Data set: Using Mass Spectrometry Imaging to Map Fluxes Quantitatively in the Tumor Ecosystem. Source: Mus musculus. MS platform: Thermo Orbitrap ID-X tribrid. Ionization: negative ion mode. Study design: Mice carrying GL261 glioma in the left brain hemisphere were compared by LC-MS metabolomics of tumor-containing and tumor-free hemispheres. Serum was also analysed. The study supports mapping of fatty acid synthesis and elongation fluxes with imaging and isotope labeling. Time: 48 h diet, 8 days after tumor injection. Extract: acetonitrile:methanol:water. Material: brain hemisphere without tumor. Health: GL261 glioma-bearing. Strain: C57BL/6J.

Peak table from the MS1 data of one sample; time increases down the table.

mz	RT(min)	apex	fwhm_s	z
100.053	2.83	1.5e3	9	-
76.969	2.86	2.6e4	11	-
376.934	2.86	8.1e3	13	-
306.942	2.86	7.7e3	13	-
81.953	2.86	5.9e3	15	-
125.991	2.86	4.8e3	15	-
93.019	2.86	4.3e3	7	-
145.014	2.86	3.3e3	13	-
325.185	2.86	2.6e3	65	-
384.919	2.86	2.0e3	19	-
122.976	2.86	2.0e3	17	-
147.066	2.86	1.9e3	15	-
300.953	2.86	1.8e3	15	-
108.976	2.86	1.6e3	13	-
75.009	2.89	2.5e4	13	-
96.977	2.89	1.9e4	40	-
92.022	2.89	6.3e3	33	-
119.035	2.89	4.3e3	15	-
336.079	2.89	2.2e3	15	-
77.970	2.92	9.6e3	21	1
376.933	2.92	7.6e3	17	1
272.972	2.92	3.2e3	15	-
250.990	2.92	2.9e3	13	-
87.003	2.92	2.4e3	52	-
146.973	2.92	2.2e3	11	-
202.968	2.92	2.0e3	23	-
454.912	2.92	1.5e3	15	-
298.957	2.95	2.6e4	15	-
187.042	2.95	1.9e4	8	-
172.958	2.95	1.5e4	26	-
317.018	2.95	8.2e3	17	-
91.039	2.95	6.8e3	8	-
201.113	2.95	6.6e3	19	-
186.045	2.95	4.7e3	10	-
80.965	2.95	3.9e3	13	-
98.025	2.95	3.8e3	11	-
315.003	2.95	3.6e3	15	-
102.056	2.95	2.9e3	25	-
115.076	2.95	2.9e3	34	-
121.041	2.95	2.6e3	12	-
100.986	2.95	2.4e3	19	-
299.956	2.95	1.8e3	15	-
126.019	2.95	1.6e3	25	-
257.925	2.95	1.5e3	17	-
116.928	2.98	3.4e4	21	-
79.957	2.98	2.1e4	17	-
71.014	2.98	1.4e4	19	-
78.959	2.98	6.1e3	13	-
284.268	2.98	4.9e3	99	-
130.931	2.98	4.9e3	17	-
146.046	2.98	4.9e3	22	-
99.020	2.98	3.0e3	17	-
324.953	2.98	2.1e3	15	-
111.019	3.02	1.3e4	8	-
144.030	3.02	3.4e3	23	-
83.014	3.02	2.2e3	19	-
75.008	3.05	2.2e4	8	-
89.023	3.05	9.4e3	10	-
99.926	3.05	6.1e3	10	-
302.001	3.05	2.2e3	21	-
396.865	3.05	1.7e3	15	-
149.047	3.05	1.5e3	21	-
335.902	3.05	1.5e3	23	-
328.045	3.08	1.4e4	23	1
131.035	3.08	8.1e3	30	-
143.035	3.08	7.1e3	10	-
243.055	3.08	3.9e3	17	-
82.030	3.08	3.0e3	8	-
99.045	3.08	2.9e3	13	-
482.254	3.08	2.7e3	26	2
94.030	3.08	2.1e3	19	-
162.982	3.08	2.0e3	67	-
102.020	3.08	1.8e3	23	-
171.066	3.11	1.2e4	10	-
110.024	3.11	9.0e3	11	-
119.035	3.11	8.8e3	19	-
93.019	3.11	4.0e3	9	-
173.045	3.11	2.2e3	15	-
94.979	3.14	1.4e4	15	-
372.105	3.14	1.0e4	13	1
265.044	3.14	7.9e3	15	-
255.229	3.14	3.8e3	26	-
79.030	3.14	3.7e3	52	-
189.077	3.14	3.5e3	13	-
130.087	3.14	3.0e3	54	-
122.025	3.14	2.9e3	8	-
132.929	3.14	2.5e3	59	-
572.116	3.14	2.5e3	11	-
510.160	3.14	1.6e3	11	-
835.537	3.14	1.6e3	21	-
821.566	3.14	1.5e3	17	-
171.066	3.18	3.3e4	6	1
189.040	3.18	1.8e4	8	-
425.013	3.18	1.2e4	19	-
219.015	3.18	1.2e4	79	-
159.010	3.18	1.2e4	7	-
243.057	3.18	1.1e4	15	1
187.072	3.18	9.2e3	7	-
256.236	3.18	8.7e3	118	-
279.039	3.18	8.1e3	15	-
155.001	3.18	5.1e3	39	-
417.079	3.18	5.0e3	9	-
502.992	3.18	4.9e3	17	-
454.151	3.18	3.9e3	17	1
708.678	3.18	3.2e3	6	-
94.030	3.18	3.1e3	15	-
178.051	3.18	3.1e3	45	-
115.040	3.18	2.5e3	85	-
99.045	3.18	1.9e3	7	-
347.036	3.18	1.6e3	21	-
125.900	3.18	1.5e3	41	-
580.967	3.18	1.5e3	13	-
495.119	3.21	2.2e4	11	1
289.068	3.21	2.0e4	15	1
194.906	3.21	1.7e4	25	-
127.076	3.21	1.5e4	7	1
83.025	3.21	1.4e4	30	-
187.042	3.21	9.1e3	15	-
131.035	3.21	8.7e3	9	-
381.006	3.21	7.6e3	19	1
72.993	3.21	7.5e3	9	-
722.687	3.21	6.6e3	7	-
200.056	3.21	5.4e3	11	-
494.123	3.21	5.3e3	11	-
152.035	3.21	4.9e3	15	-
171.139	3.21	3.8e3	53	-
112.017	3.21	3.7e3	15	-
189.004	3.21	3.6e3	11	-
140.035	3.21	3.6e3	13	-
80.917	3.21	3.5e3	7	-
281.036	3.21	3.4e3	13	-
669.085	3.21	3.3e3	13	-
424.018	3.21	3.1e3	17	-
253.050	3.21	2.8e3	11	-
129.056	3.21	2.6e3	30	-
342.987	3.21	2.1e3	11	-
221.155	3.21	2.0e3	30	-
421.104	3.21	1.8e3	15	-
191.056	3.21	1.8e3	19	-
443.075	3.21	1.8e3	15	-
360.998	3.21	1.7e3	15	-
186.046	3.21	1.6e3	21	-
365.046	3.21	1.6e3	11	-
110.025	3.24	1.5e4	11	1
322.114	3.24	1.3e4	15	1
390.116	3.24	9.9e3	11	1
461.153	3.24	9.4e3	11	1
78.959	3.24	8.0e3	9	-
327.064	3.24	7.9e3	11	-
78.967	3.24	6.7e3	43	-
401.083	3.24	6.4e3	13	-
121.029	3.24	6.0e3	48	-
415.137	3.24	5.2e3	9	-
303.083	3.24	5.1e3	15	-
256.960	3.24	5.1e3	15	-
509.115	3.24	5.0e3	7	-
123.902	3.24	3.8e3	19	-
158.014	3.24	3.6e3	11	-
566.185	3.24	3.2e3	13	-
244.060	3.24	3.1e3	15	-
435.090	3.24	2.8e3	13	-
424.017	3.24	2.8e3	19	-
294.993	3.24	2.2e3	32	-
319.078	3.24	2.0e3	11	-
173.093	3.24	2.0e3	15	-
606.966	3.24	1.6e3	19	-
326.067	3.24	1.5e3	11	-
137.024	3.24	1.5e3	23	-
68.996	3.24	1.5e3	36	-
189.040	3.27	2.9e4	9	1
187.072	3.27	2.4e4	6	-
379.101	3.27	2.3e4	11	1
157.013	3.27	1.2e4	9	-
245.078	3.27	4.6e3	17	-
346.119	3.27	3.7e3	15	-
417.079	3.27	3.6e3	7	-
154.998	3.27	2.9e3	17	-
74.991	3.27	2.9e3	17	-
426.015	3.27	2.7e3	21	-
138.019	3.27	2.6e3	90	-
274.971	3.27	2.4e3	15	-
78.918	3.30	1.7e4	7	-
87.009	3.30	6.8e3	21	-
102.056	3.30	3.1e3	11	-
225.055	3.30	2.7e3	13	-
709.351	3.30	2.6e3	23	-
93.009	3.30	2.5e3	30	-
352.549	3.30	2.4e3	9	-
199.072	3.30	2.3e3	15	-
431.141	3.30	2.3e3	17	-
134.023	3.30	1.7e3	11	-
93.973	3.30	1.7e3	34	-
159.077	3.30	1.7e3	7	-
196.073	3.30	1.5e3	11	-
112.985	3.33	3.0e4	57	-
77.970	3.33	1.1e4	17	-
142.917	3.33	9.3e3	8	-
147.030	3.33	8.1e3	13	-
173.494	3.33	7.0e3	34	-
293.052	3.33	6.8e3	13	-
136.028	3.33	6.5e3	13	-
195.044	3.33	5.1e3	9	-
103.015	3.33	3.6e3	11	-
73.029	3.33	3.1e3	28	-
170.997	3.33	3.0e3	38	-
178.844	3.33	2.4e3	13	-
315.525	3.33	2.2e3	15	-
297.010	3.33	1.9e3	8	-
173.026	3.33	1.9e3	19	-
140.919	3.36	8.8e3	11	-
344.537	3.36	3.1e3	49	-
83.014	3.36	2.4e3	19	-
134.047	3.39	2.9e4	29	-
80.916	3.39	2.9e4	13	-
272.944	3.39	2.7e4	15	1
270.946	3.39	2.4e4	17	1
187.069	3.39	4.5e3	10	-
252.936	3.39	3.8e3	11	-
169.850	3.39	3.3e3	17	-
180.842	3.39	2.9e3	13	-
167.851	3.39	2.6e3	9	-
163.061	3.39	2.2e3	27	-
396.864	3.39	1.6e3	8	-
300.040	3.39	1.5e3	15	-
172.958	3.42	2.3e4	8	-
185.022	3.42	1.0e4	8	-
164.071	3.42	6.9e3	8	-
88.040	3.42	6.4e3	21	-
254.882	3.42	4.9e3	15	-
73.029	3.42	3.1e3	12	-
145.062	3.42	2.7e3	13	-
125.072	3.42	1.8e3	13	-
254.698	3.46	2.7e4	34	-
96.977	3.46	2.2e4	30	-
75.962	3.46	1.8e4	90	-
252.884	3.46	5.9e3	12	-
255.032	3.46	5.4e3	32	3
515.681	3.46	4.6e3	38	2
182.997	3.46	3.6e3	19	-
91.040	3.46	3.0e3	12	-
525.664	3.46	2.4e3	42	2
127.051	3.46	2.0e3	30	-
330.862	3.46	2.0e3	15	-
192.034	3.46	2.0e3	15	-
268.997	3.46	2.0e3	10	-
332.860	3.46	1.9e3	12	-
266.999	3.46	1.8e3	13	-
271.960	3.46	1.6e3	10	-
85.030	3.49	1.6e4	125	-
83.025	3.49	1.5e4	128	-
344.035	3.49	1.4e4	32	1
147.030	3.49	7.4e3	10	-
514.673	3.49	7.0e3	42	-
731.696	3.49	5.4e3	33	3
117.929	3.49	4.6e3	45	-
165.019	3.49	4.1e3	21	-
135.066	3.49	3.8e3	13	-
130.023	3.49	3.6e3	15	-
193.072	3.49	3.4e3	13	-
87.045	3.49	3.4e3	44	-
396.865	3.49	3.3e3	29	-
254.934	3.49	3.3e3	15	-
83.014	3.49	3.1e3	13	-
102.056	3.49	2.9e3	13	-
197.958	3.49	1.9e3	38	-
361.038	3.49	1.9e3	13	-
314.107	3.49	1.8e3	28	-
821.579	3.49	1.8e3	29	-
528.688	3.49	1.8e3	23	-
236.105	3.49	1.7e3	30	-
529.697	3.49	1.5e3	46	-
95.980	3.52	3.3e4	17	1
315.023	3.52	5.7e3	42	-
140.986	3.52	5.1e3	48	-
165.075	3.52	4.7e3	10	-
102.020	3.52	3.8e3	23	-
123.902	3.52	3.8e3	11	-
96.970	3.52	3.4e3	27	-
525.667	3.52	2.3e3	21	2
154.947	3.55	3.3e4	17	-
283.264	3.55	2.7e4	134	-
78.959	3.55	2.3e4	13	-
293.176	3.55	1.1e4	58	-
173.009	3.55	9.0e3	21	-
147.045	3.55	7.2e3	8	-
155.002	3.55	5.3e3	23	-
285.022	3.55	3.3e3	30	-
482.255	3.55	3.0e3	53	-
322.778	3.55	2.5e3	27	-
80.965	3.55	2.3e3	32	-
500.657	3.55	1.6e3	33	-
185.022	3.59	3.1e4	11	-
722.686	3.59	1.7e4	33	3
336.899	3.59	1.3e4	31	-
235.954	3.59	9.3e3	27	-
237.125	3.59	8.5e3	99	-
501.666	3.59	7.7e3	31	2
187.042	3.59	7.6e3	10	-
130.931	3.59	6.2e3	30	-
474.843	3.59	5.2e3	29	1
145.014	3.59	5.0e3	17	-
169.098	3.59	4.5e3	54	-
124.991	3.59	3.7e3	15	-
732.362	3.59	3.7e3	21	-
335.902	3.59	3.5e3	31	-
820.566	3.59	3.3e3	15	-
87.003	3.59	2.7e3	62	-
277.931	3.59	1.8e3	36	-
142.998	3.59	1.8e3	17	-
219.051	3.59	1.7e3	19	-
105.936	3.59	1.5e3	21	-
149.045	3.62	2.6e3	12	-
254.011	3.65	5.6e3	15	-
258.921	3.65	4.9e3	36	-
255.229	3.65	4.3e3	33	-
338.037	3.65	3.8e3	15	-
148.040	3.65	2.6e3	34	-
794.559	3.65	2.3e3	36	1
790.541	3.65	2.0e3	27	1
722.016	3.65	1.9e3	27	-
722.354	3.68	1.6e4	29	1
92.022	3.68	5.6e3	8	-
414.876	3.68	5.1e3	27	1
93.019	3.68	4.7e3	66	-
253.218	3.68	2.7e3	162	-
358.987	3.68	1.9e3	19	-
196.903	3.68	1.6e3	23	-
274.881	3.68	1.6e3	25	-
238.128	3.68	1.5e3	76	-
149.045	3.71	5.7e3	10	-
515.173	3.71	4.0e3	34	-
101.061	3.71	3.7e3	15	-
155.947	3.71	3.3e3	31	-
292.892	3.71	2.6e3	29	-
177.034	3.71	2.1e3	38	-
254.009	3.71	2.0e3	21	-
821.568	3.71	1.7e3	21	-
546.935	3.71	1.5e3	21	-
205.160	3.71	1.5e3	43	-
236.005	3.74	2.1e4	55	-
130.931	3.74	6.7e3	19	-
151.026	3.74	5.3e3	8	-
372.970	3.74	5.1e3	33	-
173.957	3.74	3.3e3	33	-
172.955	3.74	2.8e3	12	-
337.898	3.74	2.8e3	33	-
310.902	3.74	2.7e3	25	-
273.883	3.74	2.7e3	21	-
377.049	3.74	2.5e3	23	-
156.944	3.74	2.3e3	27	-
116.934	3.74	2.1e3	44	-
522.740	3.74	2.0e3	29	-
508.222	3.74	1.8e3	42	2
365.036	3.74	1.5e3	15	-
272.883	3.78	1.5e4	23	-
99.926	3.78	1.5e4	32	-
722.688	3.78	1.1e4	13	-
147.030	3.78	1.0e4	19	-
276.932	3.78	9.4e3	34	-
195.906	3.78	8.6e3	29	-
198.954	3.78	6.7e3	46	-
140.986	3.78	5.9e3	12	-
123.902	3.78	5.8e3	10	-
170.997	3.78	4.0e3	27	-
132.929	3.78	3.6e3	36	-
350.860	3.78	2.6e3	27	-
192.911	3.78	2.6e3	31	-
275.935	3.78	2.4e3	36	-
203.067	3.78	2.2e3	23	-
118.927	3.78	2.1e3	38	-
721.682	3.78	1.8e3	38	-
338.895	3.78	1.8e3	31	-
313.931	3.78	1.7e3	29	-
521.732	3.78	1.5e3	31	-
78.959	3.81	2.8e4	19	-
99.009	3.81	2.3e4	48	-
152.996	3.81	2.2e4	11	-
126.905	3.81	2.2e4	55	-
187.042	3.81	1.5e4	8	-
173.009	3.81	1.4e4	21	-
71.014	3.81	8.6e3	31	-
157.123	3.81	8.5e3	25	-
117.929	3.81	7.2e3	30	-
130.086	3.81	5.9e3	40	-
102.020	3.81	4.4e3	25	-
78.958	3.81	4.2e3	17	-
102.056	3.81	3.7e3	25	-
227.202	3.81	3.3e3	118	-
233.030	3.81	3.3e3	81	-
114.934	3.81	3.2e3	40	-
93.009	3.81	2.8e3	145	-
253.032	3.81	2.8e3	31	-
93.973	3.81	1.9e3	32	-
174.955	3.81	1.9e3	31	-
100.926	3.81	1.8e3	13	-
179.056	3.81	1.6e3	21	-
663.569	3.81	1.5e3	23	-
108.020	3.84	6.1e3	8	-
92.022	3.84	5.6e3	28	-
522.238	3.84	4.9e3	34	-
